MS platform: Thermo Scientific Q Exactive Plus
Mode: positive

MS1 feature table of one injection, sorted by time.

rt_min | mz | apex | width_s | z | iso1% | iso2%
10.56 | 554.8087 | 2.3e6 | 5 | 2 | 63 | -
10.56 | 546.2950 | 1.6e6 | 4 | 2 | 54 | -
10.56 | 525.0707 | 6.5e5 | 6 | - | - | -
10.57 | 553.5942 | 3.4e6 | 3 | - | - | -
10.57 | 549.3376 | 3.4e6 | 3 | - | - | -
10.57 | 557.8512 | 3.2e6 | 4 | - | - | -
10.57 | 557.6004 | 3.1e6 | 3 | 2 | 62 | -
10.57 | 549.0869 | 2.9e6 | 3 | 2 | 73 | -
10.57 | 544.8301 | 2.8e6 | 3 | 2 | 69 | -
10.57 | 553.3434 | 2.7e6 | 3 | 2 | 78 | -
10.57 | 545.0810 | 2.7e6 | 3 | 2 | 39 | -
10.57 | 562.6091 | 2.1e6 | 3 | - | - | -
10.57 | 539.0823 | 1.1e6 | 6 | 2 | 59 | -
10.57 | 530.5695 | 1.1e6 | 5 | 2 | 61 | -
10.57 | 534.8259 | 1.1e6 | 6 | 2 | 66 | -
10.57 | 526.3128 | 1.1e6 | 5 | 2 | 58 | -
10.57 | 535.0765 | 1.0e6 | 5 | - | - | -
10.57 | 530.8199 | 1.0e6 | 5 | 1 | 21 | -
10.57 | 549.8391 | 9.3e5 | 3 | - | - | -
10.57 | 526.5633 | 8.9e5 | 5 | 1 | 21 | -
10.57 | 554.0961 | 8.9e5 | 4 | - | - | -
10.57 | 558.3527 | 8.7e5 | 3 | - | - | -
10.57 | 743.1308 | 8.1e5 | 4 | 3 | 116 | -
10.57 | 544.0910 | 7.6e5 | 5 | - | - | -
10.57 | 718.4400 | 6.2e5 | 6 | 3 | 93 | -
10.58 | 275.0912 | 7.3e5 | 5 | - | - | -
10.58 | 551.6669 | 6.5e5 | 6 | 3 | 93 | -
10.60 | 576.6927 | 1.9e6 | 4 | 3 | 52 | -
10.60 | 424.3054 | 9.5e5 | 4 | 1 | 23 | -
10.60 | 570.6830 | 8.8e5 | 4 | 3 | 90 | -
10.60 | 565.0076 | 6.3e5 | 5 | - | - | -
10.60 | 389.2683 | 6.0e5 | 5 | - | - | -
10.60 | 559.6666 | 5.8e5 | 4 | - | - | -
10.61 | 568.8580 | 3.0e6 | 3 | 2 | 36 | -
10.61 | 560.3450 | 2.9e6 | 3 | - | - | -
10.61 | 564.6014 | 2.9e6 | 3 | 2 | 35 | -
10.61 | 568.6071 | 2.8e6 | 3 | 2 | 70 | -
10.61 | 560.0939 | 2.7e6 | 3 | 2 | 67 | -
10.61 | 554.5964 | 2.7e6 | 6 | - | - | -
10.61 | 556.0880 | 2.7e6 | 3 | 2 | 34 | -
10.61 | 555.8370 | 2.6e6 | 3 | 2 | 69 | -
10.61 | 564.3504 | 2.6e6 | 4 | 2 | 74 | -
10.61 | 554.3456 | 2.3e6 | 6 | 2 | 77 | -
10.61 | 573.6159 | 2.1e6 | 4 | - | - | -
10.61 | 519.7972 | 1.3e6 | 5 | - | - | -
10.61 | 548.2983 | 1.1e6 | 8 | 2 | 54 | -
10.61 | 541.5759 | 1.1e6 | 4 | 2 | 60 | -
10.61 | 550.3370 | 1.1e6 | 8 | - | - | -
10.61 | 550.0889 | 1.0e6 | 6 | 2 | 71 | -
10.61 | 546.0832 | 9.7e5 | 6 | 2 | 39 | -
10.61 | 541.8270 | 9.3e5 | 5 | - | - | -
10.61 | 537.5699 | 9.2e5 | 5 | - | - | -
10.61 | 555.0981 | 8.9e5 | 5 | - | - | -
10.61 | 560.8463 | 8.7e5 | 4 | - | - | -
10.61 | 545.8326 | 8.7e5 | 6 | 2 | 85 | -
10.61 | 537.3228 | 7.8e5 | 9 | 2 | 73 | -
10.61 | 536.0773 | 6.7e5 | 6 | - | - | -
10.61 | 757.8069 | 5.7e5 | 4 | 3 | 121 | -
10.61 | 511.2843 | 5.7e5 | 6 | 2 | 33 | -
10.62 | 568.3085 | 1.4e6 | 4 | 2 | 55 | -
10.62 | 464.2848 | 5.8e5 | 4 | - | - | -
10.64 | 576.8219 | 2.3e6 | 4 | 2 | 60 | -
10.64 | 547.0840 | 8.3e5 | 5 | - | - | -
10.65 | 579.8644 | 3.3e6 | 3 | 1 | 4 | -
10.65 | 571.3511 | 2.9e6 | 3 | - | - | -
10.65 | 575.6078 | 2.9e6 | 3 | 2 | 39 | -
10.65 | 579.6134 | 2.9e6 | 3 | 2 | 75 | -
10.65 | 565.6028 | 2.6e6 | 6 | - | - | -
10.65 | 567.0944 | 2.6e6 | 3 | 2 | 41 | -
10.65 | 571.1003 | 2.6e6 | 3 | 2 | 75 | -
10.65 | 565.3527 | 2.6e6 | 6 | 2 | 65 | -
10.65 | 575.3572 | 2.6e6 | 3 | 2 | 79 | -
10.65 | 566.8433 | 2.1e6 | 4 | 2 | 89 | -
10.65 | 591.0336 | 2.1e6 | 4 | 3 | 96 | -
10.65 | 584.6223 | 2.0e6 | 4 | - | - | -
10.65 | 561.3468 | 1.4e6 | 5 | - | - | -
10.65 | 585.3580 | 1.2e6 | 4 | 3 | 65 | -
10.65 | 557.0899 | 1.1e6 | 5 | - | - | -
10.65 | 580.3680 | 1.1e6 | 3 | - | - | -
10.65 | 552.5823 | 1.0e6 | 5 | 2 | 63 | -
10.65 | 552.8329 | 1.0e6 | 5 | - | - | -
10.65 | 561.0959 | 9.8e5 | 6 | 2 | 74 | -
10.65 | 556.8394 | 9.6e5 | 6 | 2 | 76 | -
10.65 | 571.8526 | 9.2e5 | 3 | - | - | -
10.65 | 579.6826 | 7.4e5 | 4 | 3 | 92 | -
10.65 | 566.1047 | 7.2e5 | 6 | - | - | -
10.65 | 574.0074 | 6.6e5 | 4 | 3 | 68 | -
10.65 | 566.3401 | 6.5e5 | 6 | 3 | 83 | -
10.66 | 548.3257 | 7.8e5 | 6 | 2 | 85 | -
10.66 | 548.5763 | 7.5e5 | 5 | 1 | 37 | -
10.67 | 570.3116 | 1.2e6 | 7 | 2 | 49 | -
10.67 | 271.0600 | 1.2e6 | 6 | 1 | 17 | -
10.67 | 195.1378 | 8.3e5 | 11 | 1 | 13 | -
10.67 | 326.2324 | 8.2e5 | 4 | - | - | -
10.67 | 558.0907 | 7.2e5 | 6 | - | - | -
10.67 | 524.2820 | 5.6e5 | 6 | 2 | 65 | -
10.69 | 590.8706 | 3.1e6 | 3 | - | - | -
10.69 | 582.3574 | 2.9e6 | 3 | - | - | -
10.69 | 576.6092 | 2.9e6 | 6 | 2 | 39 | -
10.69 | 576.3584 | 2.6e6 | 10 | 2 | 75 | -
